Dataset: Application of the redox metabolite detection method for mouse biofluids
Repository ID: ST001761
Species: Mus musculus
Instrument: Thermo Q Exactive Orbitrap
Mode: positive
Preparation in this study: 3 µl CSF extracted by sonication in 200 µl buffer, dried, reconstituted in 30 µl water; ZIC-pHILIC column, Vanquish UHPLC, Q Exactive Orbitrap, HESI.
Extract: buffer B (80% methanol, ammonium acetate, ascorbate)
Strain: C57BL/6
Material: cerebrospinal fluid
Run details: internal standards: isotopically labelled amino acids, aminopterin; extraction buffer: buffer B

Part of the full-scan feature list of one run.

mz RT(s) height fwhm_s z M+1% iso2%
172.097 108 2.2e4 23 - - -
332.005 108 2.0e4 12 - - -
628.193 109 7.1e4 9 1 61 -
776.230 109 6.9e4 9 1 46 -
554.175 109 5.5e4 8 - - -
850.247 109 4.1e4 6 - - -
463.130 109 3.8e4 8 - - -
432.387 109 2.5e4 6 - - -
170.117 109 2.2e4 14 - - -
371.101 111 8.4e4 12 - - -
223.063 111 5.5e4 21 - - -
297.082 111 5.5e4 14 - - -
391.073 111 5.0e4 8 - - -
621.439 111 3.8e4 127 - - -
189.148 111 2.8e4 20 - - -
250.891 111 2.6e4 9 - - -
158.117 111 2.4e4 11 - - -
304.205 111 2.4e4 27 - - -
400.254 112 4.5e4 124 - - -
447.135 112 4.4e4 8 - - -
389.111 112 3.5e4 9 - - -
417.376 112 2.9e4 24 - - -
527.434 112 2.9e4 17 - - -
127.075 112 2.1e4 9 - - -
685.202 114 8.8e4 14 - - -
686.200 114 7.9e4 15 1 40 -
74.114 114 5.3e4 20 - - -
835.755 114 3.4e4 106 - - -
338.341 114 3.2e4 14 - - -
203.143 114 2.9e4 51 - - -
109.101 114 2.7e4 42 - - -
376.059 114 2.7e4 45 - - -
505.411 116 7.8e4 12 - - -
372.065 116 7.5e4 112 - - -
479.323 116 5.1e4 8 - - -
465.343 116 4.7e4 9 - - -
539.163 116 3.6e4 14 - - -
517.388 116 3.3e4 33 - - -
175.112 116 3.0e4 9 - - -
758.220 117 9.4e4 20 1 72 -
287.148 117 8.2e4 12 - - -
449.176 117 7.0e4 15 - - -
280.162 117 2.5e4 18 - - -
158.165 117 2.5e4 14 - - -
299.161 119 5.0e4 8 - - -
376.087 119 4.3e4 9 - - -
125.096 119 3.1e4 44 - - -
260.149 119 2.9e4 8 - - -
243.122 120 3.6e4 8 - - -
833.239 120 3.3e4 14 - - -
159.157 122 3.7e4 97 - - -
393.113 122 3.6e4 8 - - -
432.237 122 3.5e4 80 - - -
344.206 123 6.4e4 11 - - -
328.211 123 4.7e4 15 - - -
239.127 123 4.2e4 21 - - -
356.242 123 3.7e4 12 - - -
364.136 123 3.7e4 109 - - -
665.464 123 3.5e4 93 - - -
300.180 123 3.3e4 6 - - -
306.300 123 3.2e4 24 - - -
279.180 123 3.2e4 11 - - -
270.242 123 3.1e4 11 - - -
358.258 125 5.8e4 8 - - -
330.227 125 5.6e4 18 - - -
832.239 125 5.0e4 30 - - -
348.201 125 4.9e4 18 - - -
267.158 125 4.9e4 20 - - -
372.237 125 4.9e4 14 - - -
256.044 125 4.2e4 8 - - -
135.080 125 4.2e4 54 - - -
174.992 125 4.0e4 103 - - -
280.175 125 3.9e4 8 - - -
430.279 125 3.7e4 12 - - -
358.979 125 3.6e4 101 - - -
302.196 125 3.1e4 8 - - -
446.274 125 2.6e4 6 - - -
239.066 126 6.6e4 8 - - -
263.148 126 6.0e4 6 - - -
253.179 126 3.7e4 26 - - -
355.284 126 3.2e4 24 - - -
780.705 126 3.0e4 12 - - -
308.206 126 2.8e4 8 - - -
221.065 128 7.9e4 7 - - -
366.303 128 7.6e4 9 - - -
217.107 128 7.5e4 17 - - -
588.446 128 5.1e4 204 - - -
535.264 128 2.3e4 11 - - -
310.112 129 7.8e4 10 - - -
338.144 129 7.7e4 9 - - -
211.133 129 6.1e4 12 - - -
274.201 129 4.9e4 13 - - -
334.076 129 4.8e4 7 - - -
289.273 129 4.6e4 32 - - -
213.076 129 3.7e4 6 - - -
143.107 129 3.6e4 38 - - -
153.127 129 2.9e4 21 - - -
214.180 131 9.1e4 39 - - -
283.055 131 8.3e4 9 - - -
186.076 131 7.5e4 9 - - -
116.062 131 6.9e4 9 - - -
252.078 131 6.7e4 7 - - -
426.160 131 6.4e4 7 - - -
239.996 131 4.6e4 9 - - -
374.253 131 4.6e4 15 - - -
193.122 131 4.4e4 36 - - -
333.299 131 4.3e4 23 - - -
337.143 131 4.1e4 39 - - -
151.031 131 3.9e4 10 - - -
193.159 131 3.9e4 24 - - -
291.252 131 3.6e4 72 - - -
197.154 131 3.6e4 30 - - -
91.054 131 3.6e4 12 - - -
229.143 131 3.4e4 6 - - -
384.309 131 3.0e4 13 - - -
476.306 132 9.4e4 12 - - -
324.128 132 9.1e4 10 - - -
165.010 132 8.0e4 10 - - -
165.047 132 7.6e4 15 - - -
128.062 132 7.2e4 15 - - -
520.332 132 7.0e4 9 - - -
152.026 132 7.0e4 12 - - -
296.133 132 6.8e4 6 - - -
580.322 132 6.2e4 205 - - -
254.066 132 5.4e4 9 - - -
449.293 132 5.3e4 107 - - -
240.195 132 5.1e4 10 - - -
853.801 132 4.4e4 32 - - -
246.170 132 4.0e4 10 - - -
448.349 132 3.6e4 10 - - -
183.102 134 8.2e4 14 - - -
346.222 134 6.7e4 27 - - -
268.066 134 6.3e4 7 - - -
211.169 134 5.2e4 35 - - -
252.122 134 4.2e4 27 - - -
308.097 134 3.4e4 11 - - -
168.039 134 3.1e4 7 - - -
205.137 134 3.0e4 13 - - -
190.071 135 8.0e4 6 - - -
176.055 135 7.7e4 6 - - -
269.186 135 5.6e4 9 - - -
199.217 135 3.2e4 23 - - -
313.055 137 8.2e4 9 - - -
189.046 137 7.8e4 13 - - -
243.206 137 7.0e4 8 - - -
362.108 137 5.7e4 21 - - -
422.165 137 5.3e4 8 - - -
273.107 137 5.2e4 24 - - -
326.378 137 4.7e4 112 - - -
115.075 137 3.7e4 11 - - -
169.122 137 3.5e4 74 - - -
123.080 137 3.3e4 12 - - -
238.064 138 6.7e4 21 - - -
122.096 138 3.9e4 14 - - -
331.065 140 9.5e4 11 - - -
306.118 140 9.4e4 15 - - -
273.060 140 7.4e4 9 - - -
382.170 140 6.3e4 8 - - -
370.431 140 3.7e4 8 - - -
208.070 141 8.8e4 12 - - -
253.100 141 6.9e4 8 - - -
262.092 141 5.9e4 32 - - -
202.071 141 4.5e4 15 - - -
148.060 143 9.3e4 12 - - -
197.092 143 6.9e4 11 - - -
158.045 143 5.6e4 12 - - -
125.096 143 3.2e4 15 - - -
160.060 143 3.1e4 14 - - -
198.112 143 3.0e4 12 - - -
243.097 144 9.4e4 32 - - -
156.138 144 8.2e4 24 - - -
338.144 144 7.5e4 11 - - -
221.065 144 5.7e4 11 - - -
380.118 144 5.4e4 8 - - -
169.097 144 3.9e4 12 - - -
216.050 144 3.0e4 8 - - -
358.076 146 9.1e4 6 - - -
366.102 146 8.5e4 9 - - -
212.055 146 8.2e4 9 - - -
310.248 146 7.3e4 8 - - -
378.139 146 6.9e4 8 - - -
211.107 146 6.2e4 14 - - -
345.129 146 5.7e4 11 - - -
224.055 146 5.6e4 20 - - -
310.113 146 5.5e4 6 - - -
200.055 146 5.1e4 44 - - -
226.159 146 3.5e4 29 - - -
158.118 146 3.4e4 11 - - -
407.129 146 3.4e4 6 - - -
187.071 147 9.1e4 9 - - -
236.076 147 7.8e4 21 - - -
169.061 147 7.7e4 14 - - -
171.040 147 6.7e4 6 - - -
228.050 147 4.8e4 42 - - -
248.112 147 4.1e4 9 - - -
432.237 147 3.7e4 12 - - -
259.092 147 3.5e4 9 - - -
143.039 147 3.2e4 27 - - -
306.300 147 3.0e4 11 - - -
267.107 149 7.5e4 12 - - -
278.086 149 5.0e4 23 - - -
337.248 149 4.6e4 11 - - -
209.073 149 3.6e4 18 - - -
214.071 150 9.6e4 26 - - -
225.049 150 9.2e4 17 - - -
234.917 150 4.4e4 12 - - -
226.098 150 4.4e4 20 - - -
117.139 150 4.4e4 87 - - -
142.078 150 4.0e4 12 - - -
174.992 150 3.4e4 9 - - -
334.337 150 3.3e4 15 - - -
213.087 152 9.1e4 23 - - -
320.133 152 4.8e4 14 - - -
224.065 152 4.5e4 26 - - -
297.117 152 4.0e4 9 - - -
267.089 153 9.0e4 14 - - -
198.076 153 7.7e4 18 - - -
179.043 153 7.5e4 12 - - -
331.113 153 5.6e4 17 - - -
138.994 153 4.8e4 12 - - -
325.131 153 4.4e4 17 - - -
262.060 153 4.3e4 9 - - -
101.060 153 3.6e4 17 - - -
269.086 153 3.3e4 11 - - -
212.149 155 9.3e4 15 - - -
215.066 155 8.8e4 17 - - -
177.112 155 6.0e4 9 - - -
241.076 155 5.7e4 12 - - -
318.081 155 4.2e4 14 - - -
150.112 155 3.0e4 8 - - -
295.237 156 8.8e4 18 - - -
222.109 156 8.3e4 17 - - -
272.076 156 7.5e4 18 - - -
234.097 156 7.1e4 26 - - -
290.086 156 3.9e4 15 - - -
685.201 156 3.3e4 18 - - -
133.086 156 3.0e4 12 - - -
234.060 158 3.7e4 15 - - -
145.049 158 3.0e4 8 - - -
259.044 159 8.3e4 17 - - -
273.071 159 4.7e4 26 - - -
227.018 159 3.8e4 14 - - -
211.169 159 3.3e4 11 - - -
321.018 161 4.9e4 6 - - -
172.097 161 4.4e4 14 - - -
184.060 161 4.2e4 21 - - -
376.123 161 4.2e4 9 - - -
159.157 161 3.7e4 63 - - -
99.055 161 3.6e4 8 - - -
148.076 161 3.5e4 9 - - -
124.076 161 3.4e4 11 - - -
229.235 161 3.4e4 32 - - -
240.050 162 8.3e4 15 - - -
198.052 162 8.2e4 9 - - -
169.133 162 7.3e4 18 - - -
254.115 162 7.3e4 12 - - -
340.123 162 6.4e4 41 - - -
141.102 162 6.2e4 12 - - -
245.005 162 5.8e4 14 - - -
320.097 162 4.4e4 39 - - -
291.008 162 4.4e4 11 - - -
171.029 162 4.0e4 8 - - -
303.118 162 4.0e4 20 - - -
293.222 162 3.9e4 15 - - -
222.052 162 3.9e4 8 - - -
299.037 162 3.4e4 11 - - -
204.050 162 2.7e4 9 - - -
247.044 164 8.9e4 17 - - -
271.042 164 8.4e4 14 - - -
167.081 164 6.3e4 18 - - -
272.995 164 4.8e4 14 - - -
190.071 164 3.9e4 26 - - -
305.303 164 3.3e4 23 - - -
318.129 164 3.2e4 15 - - -
178.035 164 2.8e4 15 - - -
101.023 164 2.7e4 9 - - -
269.026 165 5.6e4 12 - - -
282.108 165 4.0e4 15 - - -
138.091 167 6.1e4 47 - - -
173.119 167 3.3e4 21 - - -
249.060 168 8.0e4 12 - - -
294.117 168 7.5e4 12 - - -
740.675 168 3.5e4 9 - - -
289.055 168 3.0e4 11 - - -
122.060 168 2.8e4 18 - - -
205.137 168 2.7e4 21 - - -
216.050 170 7.8e4 18 - - -
283.102 170 7.6e4 17 - - -
257.076 170 6.2e4 26 - - -
229.118 170 6.0e4 20 - - -
128.047 170 5.9e4 9 - - -
202.071 170 5.1e4 48 - - -
133.086 170 4.5e4 12 - - -
352.123 170 4.3e4 12 - - -
279.118 170 3.8e4 12 - - -
236.059 170 3.6e4 20 - - -
612.181 170 3.5e4 26 - - -
150.112 170 3.2e4 12 - - -
307.066 170 3.1e4 11 - - -
217.107 170 2.9e4 8 - - -
154.086 170 2.7e4 18 - - -
266.087 171 8.9e4 23 - - -
183.113 171 6.1e4 14 - - -
901.801 171 5.7e4 33 - - -
127.055 171 5.1e4 11 - - -
229.998 171 5.0e4 11 - - -
158.117 171 4.2e4 18 - - -
261.108 171 4.1e4 18 - - -
334.338 171 3.9e4 14 - - -
142.050 171 3.5e4 14 - - -
238.199 171 2.9e4 17 - - -
880.824 171 2.5e4 15 - - -
251.123 173 7.4e4 21 - - -
206.987 173 6.9e4 9 - - -
116.016 173 5.4e4 17 - - -
291.252 173 3.1e4 26 - - -
236.112 174 6.0e4 21 - - -
370.134 174 5.8e4 26 - - -
282.118 174 5.1e4 14 - - -
135.003 174 4.5e4 12 - - -
287.152 174 4.4e4 20 - - -
268.175 174 4.0e4 11 - - -
206.139 174 3.4e4 8 - - -
226.159 174 3.4e4 54 - - -
390.985 174 3.2e4 6 - - -
254.087 174 3.1e4 8 - - -
444.308 176 4.5e4 51 - - -
258.070 176 4.0e4 24 - - -
311.144 176 3.8e4 9 - - -
219.050 176 3.5e4 9 - - -
510.311 176 3.4e4 12 - - -
233.174 176 2.8e4 15 - - -
346.310 176 2.8e4 6 - - -
174.076 177 6.1e4 33 - - -
227.055 177 5.8e4 24 - - -
796.736 177 5.0e4 146 - - -
184.060 177 3.6e4 29 - - -
206.066 179 7.2e4 23 - - -
281.063 179 3.8e4 11 - - -
253.180 179 3.2e4 24 - - -
236.014 180 9.5e4 21 - - -
156.065 180 5.1e4 30 - - -
378.357 180 4.2e4 125 - - -
118.086 180 3.7e4 39 - - -
825.771 180 3.4e4 15 - - -
933.862 180 3.3e4 36 - - -
111.055 182 5.4e4 27 - - -
203.103 182 4.2e4 20 - - -
304.139 182 3.6e4 12 - - -
665.465 182 3.4e4 12 - - -
306.300 182 2.8e4 15 - - -
471.105 183 5.6e4 29 - - -
145.985 183 5.0e4 18 - - -
151.012 183 4.9e4 20 - - -
339.139 183 4.8e4 14 - - -
267.118 183 4.1e4 14 - - -
190.050 183 3.8e4 47 - - -
312.092 183 3.4e4 12 - - -
473.102 183 3.3e4 20 - - -
299.087 183 3.2e4 11 - - -
103.955 185 6.6e4 18 - - -
295.201 185 3.6e4 21 - - -
105.954 185 3.5e4 14 - - -
334.338 185 3.2e4 33 - - -
143.107 185 2.9e4 24 - - -
300.201 185 2.5e4 12 - - -
294.081 186 3.6e4 17 - - -
125.034 188 9.3e4 12 - - -
417.040 188 8.7e4 24 - - -
134.081 188 4.8e4 14 - - -
222.061 188 4.7e4 15 - - -
264.155 188 4.7e4 15 - - -
197.092 188 4.6e4 41 - - -
121.966 188 4.3e4 14 - - -
204.050 188 3.9e4 14 - - -
278.086 188 3.5e4 26 - - -
150.112 188 3.4e4 15 - - -
124.039 188 2.9e4 26 - - -
256.175 188 2.5e4 6 - - -
296.097 189 6.7e4 32 - - -
115.050 189 6.1e4 15 - - -
360.977 189 5.9e4 23 - - -
259.092 189 5.4e4 57 - - -
260.998 189 4.7e4 12 - - -
349.123 189 4.6e4 14 - - -
223.063 189 3.4e4 17 - - -
224.076 189 3.4e4 8 - - -
125.096 189 3.2e4 18 - - -
90.091 189 3.1e4 9 - - -
629.553 189 2.9e4 18 - - -
79.021 189 2.8e4 17 - - -
139.075 189 2.5e4 18 - - -
148.097 191 4.3e4 14 - - -
277.055 191 2.9e4 11 - - -
143.040 191 2.7e4 18 - - -
180.077 192 7.8e4 12 - - -
265.190 192 6.2e4 23 - - -
170.117 192 5.7e4 24 - - -
177.066 192 4.4e4 6 - - -
229.235 192 3.2e4 20 - - -
